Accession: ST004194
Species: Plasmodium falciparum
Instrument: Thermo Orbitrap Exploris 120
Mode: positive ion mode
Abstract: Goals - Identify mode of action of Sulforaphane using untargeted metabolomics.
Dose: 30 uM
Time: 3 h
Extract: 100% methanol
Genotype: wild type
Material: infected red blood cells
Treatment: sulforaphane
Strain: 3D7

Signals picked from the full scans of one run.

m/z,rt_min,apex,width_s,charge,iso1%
144.982,0.11,2.4e6,6,-,-
75.502,0.40,2.6e6,12,-,-
75.502,0.66,2.5e6,11,-,-
75.502,1.20,2.6e6,21,-,-
75.502,1.26,2.5e6,14,-,-
75.502,1.58,2.5e6,23,-,-
75.502,2.22,2.7e6,27,-,-
601.519,2.31,5.4e6,10,1,43
575.504,2.31,5.2e6,10,1,39
816.575,2.31,4.8e6,9,1,48
775.549,2.31,3.4e6,9,1,52
599.504,2.31,2.9e6,10,1,41
766.559,2.32,4.3e7,10,1,42
792.575,2.32,3.7e7,9,1,47
790.559,2.32,2.8e7,11,1,44
764.544,2.32,1.8e7,9,1,48
577.519,2.32,1.5e7,10,1,44
814.559,2.32,1.2e7,10,1,46
603.535,2.32,1.0e7,10,1,42
762.528,2.32,7.3e6,13,-,-
749.533,2.32,5.3e6,10,1,44
840.576,2.32,3.8e6,12,1,45
747.518,2.32,2.4e6,9,1,46
788.544,2.36,2.0e7,13,1,45
786.528,2.36,7.3e6,13,1,47
605.552,2.36,3.3e6,13,1,41
812.544,2.37,1.4e7,13,1,51
836.544,2.37,5.3e6,14,1,69
838.559,2.37,4.6e6,14,1,52
810.528,2.37,4.4e6,15,1,48
880.591,2.37,3.6e6,14,1,46
763.532,2.37,3.6e6,11,-,-
882.607,2.39,3.4e6,15,1,50
84.510,2.39,3.4e6,3,-,-
854.575,2.39,3.0e6,11,1,47
634.541,2.42,5.0e6,15,1,45
660.557,2.42,4.2e6,24,1,43
636.557,2.42,3.9e6,24,1,42
632.525,2.42,2.5e6,11,1,48
658.541,2.43,3.1e6,15,1,41
